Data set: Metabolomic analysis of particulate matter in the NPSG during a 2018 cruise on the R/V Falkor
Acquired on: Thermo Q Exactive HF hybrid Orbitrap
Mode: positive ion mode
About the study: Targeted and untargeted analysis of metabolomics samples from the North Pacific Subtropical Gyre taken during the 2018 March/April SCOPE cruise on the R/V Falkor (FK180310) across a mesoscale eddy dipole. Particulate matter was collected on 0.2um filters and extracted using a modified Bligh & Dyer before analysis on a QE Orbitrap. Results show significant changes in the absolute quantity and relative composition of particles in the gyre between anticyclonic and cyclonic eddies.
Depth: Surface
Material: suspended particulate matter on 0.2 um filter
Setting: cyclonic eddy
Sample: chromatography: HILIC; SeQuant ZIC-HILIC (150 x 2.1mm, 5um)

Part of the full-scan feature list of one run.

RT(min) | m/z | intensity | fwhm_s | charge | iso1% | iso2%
0.09 | 87.056 | 2.5e5 | 11 | - | - | -
0.09 | 69.045 | 2.5e5 | 5 | - | - | -
0.09 | 100.040 | 1.7e5 | 3 | - | - | -
0.09 | 98.061 | 6.3e4 | 3 | - | - | -
0.09 | 103.051 | 6.3e4 | 3 | - | - | -
0.09 | 119.069 | 3.8e4 | 3 | - | - | -
0.09 | 96.045 | 3.7e4 | 3 | - | - | -
0.11 | 93.022 | 3.0e5 | 10 | - | - | -
0.13 | 98.097 | 2.5e5 | 7 | - | - | -
0.13 | 125.108 | 2.2e5 | 239 | - | - | -
0.13 | 127.087 | 2.1e5 | 13 | - | - | -
0.13 | 165.114 | 2.0e5 | 8 | - | - | -
0.13 | 109.076 | 1.9e5 | 12 | - | - | -
0.13 | 152.082 | 1.1e5 | 28 | - | - | -
0.15 | 564.839 | 2.7e5 | 3 | - | - | -
0.15 | 732.804 | 2.5e5 | 3 | - | - | -
0.15 | 396.874 | 2.5e5 | 8 | - | - | -
0.15 | 862.814 | 2.4e5 | 3 | - | - | -
0.15 | 96.081 | 2.2e5 | 59 | - | - | -
0.15 | 269.137 | 2.2e5 | 455 | - | - | -
0.15 | 129.333 | 2.2e5 | 7 | - | - | -
0.15 | 670.805 | 2.1e5 | 3 | - | - | -
0.15 | 267.121 | 2.1e5 | 126 | - | - | -
0.15 | 211.094 | 2.0e5 | 10 | - | - | -
0.15 | 311.147 | 1.8e5 | 126 | - | - | -
0.15 | 546.802 | 1.7e5 | 4 | - | - | -
0.15 | 260.186 | 1.1e5 | 10 | - | - | -
0.15 | 550.870 | 1.1e5 | 12 | - | - | -
0.16 | 128.576 | 2.1e5 | 7 | - | - | -
0.16 | 184.889 | 1.3e5 | 9 | - | - | -
0.16 | 102.067 | 9.4e4 | 10 | - | - | -
0.18 | 204.913 | 1.8e5 | 45 | - | - | -
0.18 | 270.885 | 1.3e5 | 43 | - | - | -
0.18 | 179.143 | 8.2e4 | 5 | - | - | -
0.18 | 60.065 | 7.5e4 | 11 | - | - | -
0.20 | 102.092 | 2.5e5 | 472 | - | - | -
0.20 | 276.181 | 2.3e5 | 126 | - | - | -
0.20 | 309.041 | 2.0e5 | 94 | - | - | -
0.20 | 350.217 | 2.0e5 | 428 | - | - | -
0.20 | 334.222 | 1.8e5 | 73 | - | - | -
0.20 | 251.126 | 1.4e5 | 127 | - | - | -
0.20 | 310.877 | 1.2e5 | 41 | - | - | -
0.20 | 185.154 | 6.6e4 | 5 | - | - | -
0.20 | 167.118 | 6.6e4 | 12 | - | - | -
0.20 | 383.205 | 6.6e4 | 15 | - | - | -
0.20 | 353.157 | 6.4e4 | 20 | - | - | -
0.21 | 94.066 | 3.0e5 | 19 | - | - | -
0.21 | 226.905 | 1.8e5 | 38 | - | - | -
0.21 | 352.233 | 1.7e5 | 61 | - | - | -
0.21 | 408.259 | 1.6e5 | 42 | - | - | -
0.21 | 308.207 | 9.4e4 | 69 | - | - | -
0.21 | 295.115 | 6.9e4 | 5 | - | - | -
0.21 | 388.233 | 6.7e4 | 6 | - | - | -
0.23 | 364.233 | 2.6e5 | 120 | - | - | -
0.23 | 70.066 | 2.0e5 | 99 | - | - | -
0.23 | 136.076 | 2.0e5 | 26 | - | - | -
0.23 | 294.191 | 1.5e5 | 69 | - | - | -
0.23 | 108.081 | 1.3e5 | 22 | - | - | -
0.23 | 334.944 | 1.3e5 | 86 | - | - | -
0.23 | 369.189 | 1.3e5 | 103 | - | - | -
0.23 | 420.259 | 1.3e5 | 93 | - | - | -
0.23 | 358.880 | 1.1e5 | 58 | - | - | -
0.23 | 202.922 | 9.3e4 | 68 | - | - | -
0.23 | 378.249 | 9.0e4 | 49 | - | - | -
0.23 | 304.212 | 8.7e4 | 410 | - | - | -
0.23 | 376.849 | 8.2e4 | 17 | - | - | -
0.23 | 227.089 | 7.6e4 | 11 | - | - | -
0.23 | 366.249 | 7.5e4 | 7 | - | - | -
0.23 | 330.191 | 7.4e4 | 64 | - | - | -
0.23 | 268.894 | 7.3e4 | 10 | - | - | -
0.24 | 285.131 | 1.6e5 | 404 | - | - | -
0.24 | 316.212 | 1.6e5 | 125 | - | - | -
0.24 | 100.113 | 1.0e5 | 204 | - | - | -
0.24 | 318.228 | 9.6e4 | 59 | - | - | -
0.24 | 392.264 | 9.4e4 | 42 | - | - | -
0.24 | 149.117 | 9.2e4 | 120 | - | - | -
0.26 | 129.031 | 9.1e4 | 8 | - | - | -
0.26 | 309.131 | 7.8e4 | 123 | - | - | -
0.26 | 329.195 | 7.4e4 | 16 | - | - | -
0.26 | 366.213 | 5.9e4 | 7 | - | - | -
0.27 | 209.973 | 6.8e4 | 15 | - | - | -
0.27 | 136.022 | 6.1e4 | 15 | - | - | -
0.29 | 292.908 | 1.9e5 | 65 | - | - | -
0.29 | 186.912 | 1.3e5 | 34 | - | - | -
0.29 | 274.274 | 9.8e4 | 120 | - | - | -
0.29 | 258.170 | 6.3e4 | 7 | - | - | -
0.29 | 103.956 | 6.2e4 | 15 | - | - | -
0.29 | 434.275 | 6.0e4 | 49 | - | - | -
0.30 | 360.201 | 9.1e4 | 195 | - | - | -
0.30 | 300.181 | 7.5e4 | 8 | - | - | -
0.30 | 128.845 | 6.9e4 | 5 | - | - | -
0.30 | 281.137 | 6.5e4 | 24 | - | - | -
0.30 | 112.084 | 5.7e4 | 11 | - | - | -
0.32 | 320.171 | 9.7e4 | 16 | - | - | -
0.32 | 339.142 | 8.0e4 | 122 | - | - | -
0.32 | 103.087 | 5.4e4 | 14 | - | - | -
0.33 | 348.238 | 1.1e5 | 69 | - | - | -
0.33 | 390.249 | 9.9e4 | 95 | - | - | -
0.33 | 93.041 | 6.4e4 | 6 | - | - | -
0.33 | 344.207 | 5.6e4 | 10 | - | - | -
0.33 | 127.112 | 5.4e4 | 14 | - | - | -
0.35 | 341.104 | 1.6e5 | 58 | - | - | -
0.35 | 150.091 | 1.3e5 | 463 | - | - | -
0.35 | 297.050 | 1.2e5 | 60 | - | - | -
0.35 | 90.092 | 7.7e4 | 203 | - | - | -
0.35 | 102.034 | 6.2e4 | 15 | - | - | -
0.35 | 241.155 | 5.5e4 | 8 | - | - | -
0.35 | 97.992 | 5.0e4 | 7 | - | - | -
0.36 | 164.921 | 2.5e5 | 56 | - | - | -
0.36 | 169.980 | 2.2e5 | 38 | - | - | -
0.36 | 123.092 | 1.3e5 | 128 | - | - | -
0.36 | 385.183 | 1.3e5 | 94 | - | - | -
0.36 | 273.133 | 7.7e4 | 6 | - | - | -
0.36 | 374.254 | 7.0e4 | 17 | - | - | -
0.36 | 117.103 | 6.4e4 | 29 | - | - | -
0.36 | 85.065 | 5.9e4 | 13 | - | - | -
0.36 | 140.144 | 5.9e4 | 9 | - | - | -
0.36 | 149.082 | 5.1e4 | 7 | - | - | -
0.36 | 404.228 | 4.8e4 | 18 | - | - | -
0.38 | 292.212 | 9.1e4 | 53 | - | - | -
0.38 | 427.231 | 6.7e4 | 19 | - | - | -
0.41 | 191.029 | 8.2e4 | 101 | - | - | -
0.41 | 366.213 | 4.7e4 | 6 | - | - | -
0.42 | 105.043 | 2.2e5 | 48 | - | - | -
0.44 | 323.147 | 6.8e4 | 181 | - | - | -
0.44 | 112.084 | 6.8e4 | 6 | - | - | -
0.44 | 318.028 | 6.8e4 | 23 | - | - | -
0.44 | 120.941 | 6.7e4 | 53 | - | - | -
0.44 | 266.160 | 6.4e4 | 12 | - | - | -
0.44 | 129.062 | 5.9e4 | 33 | - | - | -
0.46 | 95.025 | 1.5e5 | 520 | - | - | -
0.46 | 113.096 | 4.8e4 | 8 | - | - | -
0.47 | 270.894 | 8.7e4 | 27 | - | - | -
0.47 | 209.154 | 5.9e4 | 19 | - | - | -
0.47 | 383.168 | 5.5e4 | 25 | - | - | -
0.49 | 80.948 | 1.9e5 | 59 | - | - | -
0.49 | 226.937 | 1.7e5 | 78 | - | - | -
0.49 | 398.872 | 6.2e4 | 24 | - | - | -
0.49 | 226.144 | 5.9e4 | 30 | - | - | -
0.49 | 106.066 | 5.6e4 | 6 | - | - | -
0.52 | 151.123 | 1.4e5 | 484 | - | - | -
0.52 | 283.283 | 6.5e4 | 8 | - | - | -
0.53 | 338.217 | 8.2e4 | 31 | - | - | -
0.53 | 643.839 | 6.1e4 | 6 | - | - | -
0.53 | 292.139 | 5.4e4 | 5 | - | - | -
0.55 | 104.009 | 1.3e5 | 38 | - | - | -
0.55 | 129.031 | 7.2e4 | 10 | - | - | -
0.56 | 346.222 | 1.6e5 | 125 | - | - | -
0.56 | 309.168 | 6.4e4 | 12 | - | - | -
0.56 | 351.178 | 5.8e4 | 14 | - | - | -
0.58 | 290.196 | 1.7e5 | 126 | - | - | -
0.58 | 129.091 | 9.7e4 | 9 | - | - | -
0.58 | 422.275 | 7.2e4 | 38 | - | - | -
0.58 | 402.249 | 6.3e4 | 7 | - | - | -
0.58 | 149.133 | 6.1e4 | 8 | - | - | -
0.58 | 222.149 | 6.1e4 | 11 | - | - | -
0.58 | 398.994 | 5.8e4 | 19 | - | - | -
0.58 | 648.822 | 5.7e4 | 9 | - | - | -
0.58 | 228.902 | 5.2e4 | 14 | - | - | -
0.58 | 319.195 | 5.1e4 | 6 | - | - | -
0.58 | 175.112 | 4.9e4 | 10 | - | - | -
0.59 | 266.223 | 8.3e4 | 469 | - | - | -
0.59 | 760.792 | 5.7e4 | 5 | - | - | -
0.59 | 288.217 | 5.2e4 | 12 | - | - | -
0.59 | 227.328 | 5.0e4 | 5 | - | - | -
0.59 | 84.081 | 4.9e4 | 14 | - | - | -
0.61 | 136.112 | 1.4e5 | 400 | - | - | -
0.61 | 335.978 | 7.9e4 | 91 | - | - | -
0.61 | 128.071 | 7.0e4 | 16 | - | - | -
0.61 | 353.157 | 6.0e4 | 4 | - | - | -
0.61 | 149.082 | 5.1e4 | 11 | - | - | -
0.61 | 209.973 | 5.1e4 | 5 | - | - | -
0.62 | 187.144 | 6.6e4 | 48 | - | - | -
0.64 | 381.189 | 7.2e4 | 55 | - | - | -
0.64 | 160.901 | 7.0e4 | 15 | - | - | -
0.64 | 183.138 | 6.0e4 | 13 | - | - | -
0.64 | 159.117 | 4.8e4 | 6 | - | - | -
0.65 | 112.084 | 6.0e4 | 7 | - | - | -
0.67 | 116.071 | 7.1e4 | 8 | - | - | -
0.67 | 126.092 | 5.9e4 | 11 | - | - | -
0.67 | 231.061 | 5.3e4 | 9 | - | - | -
0.67 | 179.143 | 5.3e4 | 7 | - | - | -
0.67 | 140.143 | 5.1e4 | 9 | - | - | -
0.67 | 119.069 | 4.8e4 | 9 | - | - | -
0.69 | 251.164 | 4.6e4 | 6 | - | - | -
0.70 | 106.972 | 8.8e4 | 79 | - | - | -
0.70 | 231.123 | 6.2e4 | 24 | - | - | -
0.70 | 366.249 | 5.7e4 | 25 | - | - | -
0.70 | 102.128 | 5.7e4 | 25 | - | - | -
0.70 | 249.185 | 5.1e4 | 14 | - | - | -
0.72 | 443.226 | 5.9e4 | 19 | - | - | -
0.72 | 162.929 | 5.4e4 | 6 | - | - | -
0.73 | 295.115 | 7.5e4 | 106 | - | - | -
0.73 | 415.194 | 6.6e4 | 28 | - | - | -
0.73 | 376.197 | 5.7e4 | 11 | - | - | -
0.73 | 160.901 | 5.7e4 | 9 | - | - | -
0.73 | 223.095 | 5.4e4 | 4 | - | - | -
0.73 | 183.113 | 5.2e4 | 14 | - | - | -
0.76 | 390.212 | 6.1e4 | 25 | - | - | -
0.76 | 782.776 | 5.6e4 | 8 | - | - | -
0.78 | 137.107 | 5.9e4 | 40 | - | - | -
0.78 | 357.098 | 5.7e4 | 22 | - | - | -
0.78 | 177.091 | 5.6e4 | 12 | - | - | -
0.79 | 274.201 | 1.1e5 | 41 | - | - | -
0.79 | 82.945 | 5.6e4 | 13 | - | - | -
0.79 | 388.233 | 5.6e4 | 45 | - | - | -
0.79 | 167.118 | 5.3e4 | 23 | - | - | -
0.81 | 313.163 | 1.4e5 | 405 | - | - | -
0.81 | 402.249 | 6.3e4 | 23 | - | - | -
0.81 | 309.168 | 6.0e4 | 11 | - | - | -
0.81 | 258.170 | 5.8e4 | 28 | - | - | -
0.81 | 339.179 | 5.4e4 | 10 | - | - | -
0.82 | 367.173 | 8.5e4 | 106 | - | - | -
0.82 | 142.939 | 8.4e4 | 59 | - | - | -
0.82 | 400.916 | 8.1e4 | 45 | - | - | -
0.84 | 60.064 | 6.3e4 | 8 | - | - | -
0.84 | 344.207 | 5.6e4 | 18 | - | - | -
0.84 | 126.092 | 5.3e4 | 20 | - | - | -
0.84 | 158.027 | 5.3e4 | 10 | - | - | -
0.84 | 140.143 | 5.1e4 | 8 | - | - | -
0.84 | 292.139 | 5.0e4 | 14 | - | - | -
0.87 | 125.038 | 6.3e4 | 6 | - | - | -
0.87 | 366.249 | 5.8e4 | 5 | - | - | -
0.87 | 261.133 | 5.3e4 | 15 | - | - | -
0.87 | 191.107 | 5.3e4 | 5 | - | - | -
0.87 | 207.138 | 4.6e4 | 5 | - | - | -
0.88 | 117.103 | 5.4e4 | 49 | - | - | -
0.90 | 294.952 | 2.4e5 | 101 | - | - | -
0.90 | 99.092 | 5.0e4 | 7 | - | - | -
0.90 | 401.215 | 4.8e4 | 8 | - | - | -
0.90 | 159.117 | 4.3e4 | 5 | - | - | -
0.91 | 186.944 | 2.6e5 | 145 | - | - | -
0.93 | 157.170 | 6.8e4 | 89 | - | - | -
0.94 | 353.157 | 6.0e4 | 38 | - | - | -
0.94 | 363.221 | 5.9e4 | 7 | - | - | -
0.94 | 273.170 | 4.7e4 | 11 | - | - | -
0.96 | 84.056 | 5.8e4 | 63 | - | - | -
0.96 | 422.238 | 5.2e4 | 20 | - | - | -
0.96 | 345.131 | 4.8e4 | 14 | - | - | -
0.96 | 339.179 | 4.2e4 | 5 | - | - | -
0.97 | 223.095 | 5.6e4 | 26 | - | - | -
0.97 | 450.270 | 5.6e4 | 16 | - | - | -
0.97 | 275.149 | 5.3e4 | 8 | - | - | -
0.97 | 381.878 | 4.6e4 | 7 | - | - | -
0.97 | 374.254 | 4.5e4 | 7 | - | - | -
0.99 | 337.205 | 6.0e4 | 18 | - | - | -
1.00 | 346.186 | 6.3e4 | 7 | - | - | -
1.00 | 376.197 | 4.5e4 | 10 | - | - | -
1.02 | 214.108 | 4.9e4 | 13 | - | - | -
1.03 | 318.028 | 4.9e4 | 9 | - | - | -
1.05 | 281.100 | 4.0e4 | 14 | - | - | -
1.06 | 425.215 | 4.9e4 | 8 | - | - | -
1.06 | 319.195 | 4.9e4 | 6 | - | - | -
1.08 | 152.082 | 6.6e4 | 36 | - | - | -
1.08 | 83.086 | 5.4e4 | 14 | - | - | -
1.08 | 259.117 | 4.9e4 | 13 | - | - | -
1.08 | 351.178 | 4.6e4 | 13 | - | - | -
1.09 | 221.117 | 4.5e4 | 5 | - | - | -
1.09 | 112.051 | 3.8e4 | 5 | - | - | -
1.11 | 400.916 | 5.2e4 | 19 | - | - | -
1.11 | 102.034 | 5.0e4 | 13 | - | - | -
1.11 | 231.060 | 4.3e4 | 9 | - | - | -
1.11 | 161.133 | 4.3e4 | 10 | - | - | -
1.14 | 270.885 | 4.8e4 | 7 | - | - | -
1.15 | 450.270 | 5.8e4 | 36 | - | - | -
1.15 | 73.077 | 5.2e4 | 6 | - | - | -
1.15 | 101.108 | 4.9e4 | 24 | - | - | -
1.17 | 313.996 | 1.4e5 | 100 | - | - | -
1.17 | 359.168 | 5.8e4 | 53 | - | - | -
1.19 | 153.102 | 6.8e4 | 244 | - | - | -
1.19 | 138.055 | 5.5e4 | 36 | - | - | -
1.19 | 345.131 | 5.4e4 | 6 | - | - | -
1.19 | 205.045 | 4.0e4 | 11 | - | - | -
1.20 | 99.092 | 4.6e4 | 22 | - | - | -
1.20 | 173.081 | 4.4e4 | 15 | - | - | -
1.22 | 162.929 | 5.4e4 | 28 | - | - | -
1.22 | 149.082 | 4.9e4 | 16 | - | - | -
1.22 | 103.087 | 4.6e4 | 10 | - | - | -
1.22 | 273.170 | 4.6e4 | 15 | - | - | -
1.23 | 60.064 | 4.6e4 | 6 | - | - | -
1.25 | 230.175 | 5.2e4 | 16 | - | - | -
1.26 | 113.071 | 5.7e4 | 25 | - | - | -
1.26 | 278.211 | 4.9e4 | 10 | - | - | -
1.26 | 128.107 | 4.6e4 | 5 | - | - | -
1.28 | 281.174 | 5.3e4 | 20 | - | - | -
1.28 | 376.197 | 4.7e4 | 13 | - | - | -
1.28 | 383.168 | 4.1e4 | 7 | - | - | -
1.31 | 105.045 | 4.3e4 | 13 | - | - | -
1.32 | 299.110 | 3.7e4 | 5 | - | - | -
1.34 | 126.092 | 6.4e4 | 8 | - | - | -
1.34 | 71.050 | 4.4e4 | 17 | - | - | -
1.35 | 137.107 | 5.1e4 | 20 | - | - | -
1.35 | 137.133 | 4.6e4 | 16 | - | - | -
1.37 | 287.089 | 6.3e4 | 61 | - | - | -
1.37 | 427.231 | 6.0e4 | 58 | - | - | -
1.37 | 339.179 | 5.4e4 | 49 | - | - | -
1.37 | 434.275 | 4.6e4 | 12 | - | - | -
1.38 | 111.067 | 4.6e4 | 16 | - | - | -
1.40 | 335.190 | 5.4e4 | 41 | - | - | -
1.40 | 366.249 | 4.4e4 | 16 | - | - | -
1.41 | 381.189 | 6.3e4 | 41 | - | - | -
1.41 | 358.880 | 5.2e4 | 10 | - | - | -
1.41 | 443.226 | 4.4e4 | 11 | - | - | -
1.43 | 152.082 | 5.8e4 | 31 | - | - | -
1.43 | 402.249 | 5.1e4 | 13 | - | - | -
1.43 | 353.157 | 5.1e4 | 6 | - | - | -
1.43 | 147.080 | 4.4e4 | 15 | - | - | -
1.44 | 172.116 | 5.7e4 | 7 | - | - | -
1.44 | 400.916 | 4.5e4 | 5 | - | - | -
1.49 | 404.228 | 5.4e4 | 29 | - | - | -
1.49 | 271.190 | 5.4e4 | 39 | - | - | -
1.49 | 422.239 | 5.0e4 | 26 | - | - | -
1.49 | 102.034 | 4.9e4 | 15 | - | - | -
1.49 | 289.165 | 4.8e4 | 6 | - | - | -
1.49 | 137.107 | 4.8e4 | 9 | - | - | -
1.49 | 147.984 | 4.4e4 | 23 | - | - | -
1.49 | 84.045 | 4.4e4 | 5 | - | - | -
1.50 | 318.155 | 5.1e4 | 19 | - | - | -
1.50 | 160.097 | 4.9e4 | 27 | - | - | -
1.50 | 167.118 | 4.2e4 | 6 | - | - | -
1.52 | 218.102 | 4.2e4 | 6 | - | - | -
1.55 | 231.159 | 6.6e4 | 18 | - | - | -
1.55 | 126.092 | 5.1e4 | 9 | - | - | -
1.57 | 415.212 | 1.1e5 | 8 | - | - | -
1.57 | 432.238 | 9.4e4 | 7 | - | - | -
1.57 | 438.270 | 4.5e4 | 15 | - | - | -
1.58 | 101.071 | 5.7e4 | 16 | - | - | -
1.58 | 434.239 | 5.6e4 | 54 | - | - | -
1.58 | 113.071 | 4.9e4 | 20 | - | - | -
1.60 | 235.132 | 5.8e4 | 39 | - | - | -
1.61 | 228.196 | 1.2e5 | 74 | - | - | -
1.61 | 243.159 | 5.4e4 | 36 | - | - | -
1.61 | 158.027 | 5.0e4 | 24 | - | - | -
1.61 | 157.122 | 4.9e4 | 7 | - | - | -
1.63 | 272.186 | 9.2e4 | 35 | - | - | -
1.63 | 388.233 | 5.3e4 | 20 | - | - | -
1.63 | 273.170 | 5.2e4 | 19 | - | - | -
1.63 | 383.168 | 4.6e4 | 13 | - | - | -
1.63 | 112.087 | 4.1e4 | 5 | - | - | -
1.64 | 163.075 | 1.1e5 | 40 | - | - | -
1.64 | 253.180 | 8.0e4 | 449 | - | - | -
1.64 | 279.158 | 5.7e4 | 40 | - | - | -
1.66 | 217.107 | 2.4e5 | 8 | - | - | -
1.66 | 255.159 | 2.0e5 | 45 | - | - | -
1.66 | 376.197 | 6.7e4 | 39 | - | - | -
1.66 | 317.160 | 4.9e4 | 14 | - | - | -
1.66 | 116.119 | 4.5e4 | 14 | - | - | -
1.66 | 278.196 | 4.3e4 | 7 | - | - | -
1.67 | 173.081 | 8.5e4 | 22 | - | - | -
1.67 | 344.207 | 6.2e4 | 59 | - | - | -
1.67 | 358.222 | 5.9e4 | 22 | - | - | -
1.67 | 336.326 | 5.7e4 | 53 | - | - | -
1.67 | 221.154 | 4.9e4 | 26 | - | - | -
1.67 | 392.265 | 4.7e4 | 21 | - | - | -
1.67 | 249.185 | 4.6e4 | 6 | - | - | -
1.69 | 149.060 | 2.0e5 | 8 | - | - | -
1.69 | 233.079 | 6.6e4 | 4 | - | - | -
1.69 | 140.079 | 4.8e4 | 16 | - | - | -
1.69 | 319.195 | 4.5e4 | 28 | - | - | -
1.69 | 425.215 | 4.3e4 | 7 | - | - | -
1.70 | 163.133 | 7.6e4 | 5 | - | - | -
1.73 | 385.221 | 5.8e4 | 74 | - | - | -
1.73 | 214.108 | 4.9e4 | 7 | - | - | -
1.75 | 476.307 | 1.5e5 | 7 | - | - | -
1.75 | 520.333 | 6.4e4 | 5 | - | - | -
1.75 | 281.174 | 6.3e4 | 29 | - | - | -
1.75 | 346.186 | 5.9e4 | 55 | - | - | -
1.75 | 161.132 | 5.5e4 | 16 | - | - | -
1.75 | 462.272 | 4.4e4 | 4 | - | - | -
1.76 | 172.133 | 2.3e5 | 23 | - | - | -
1.76 | 335.190 | 5.2e4 | 22 | - | - | -
1.76 | 415.194 | 4.7e4 | 7 | - | - | -
1.78 | 209.154 | 8.8e4 | 55 | - | - | -
1.78 | 292.212 | 5.8e4 | 34 | - | - | -
1.78 | 329.195 | 5.7e4 | 88 | - | - | -
1.78 | 359.168 | 5.3e4 | 8 | - | - | -
1.78 | 366.249 | 5.2e4 | 5 | - | - | -
1.78 | 269.100 | 5.0e4 | 20 | - | - | -
1.78 | 381.231 | 4.0e4 | 6 | - | - | -
1.80 | 169.122 | 1.4e5 | 35 | - | - | -
1.80 | 193.144 | 6.6e4 | 6 | - | - | -
1.80 | 265.143 | 6.5e4 | 33 | - | - | -
1.80 | 268.155 | 5.8e4 | 58 | - | - | -
1.81 | 266.173 | 2.0e5 | 8 | - | - | -
1.81 | 99.092 | 1.3e5 | 7 | - | - | -
1.81 | 198.185 | 8.8e4 | 12 | - | - | -
1.81 | 205.122 | 5.7e4 | 23 | - | - | -
1.81 | 124.112 | 5.1e4 | 7 | - | - | -
1.81 | 158.027 | 4.5e4 | 7 | - | - | -
1.83 | 327.201 | 1.7e5 | 6 | - | - | -
1.83 | 289.249 | 8.1e4 | 5 | - | - | -
1.83 | 140.107 | 5.0e4 | 42 | - | - | -
1.84 | 87.056 | 4.9e4 | 9 | - | - | -
1.86 | 220.154 | 5.0e4 | 9 | - | - | -
1.88 | 167.118 | 5.4e4 | 37 | - | - | -
1.88 | 110.105 | 5.3e4 | 26 | - | - | -
1.88 | 140.079 | 5.0e4 | 24 | - | - | -
1.88 | 137.107 | 4.6e4 | 12 | - | - | -
1.88 | 138.055 | 4.3e4 | 8 | - | - | -
1.89 | 191.107 | 9.1e4 | 418 | - | - | -
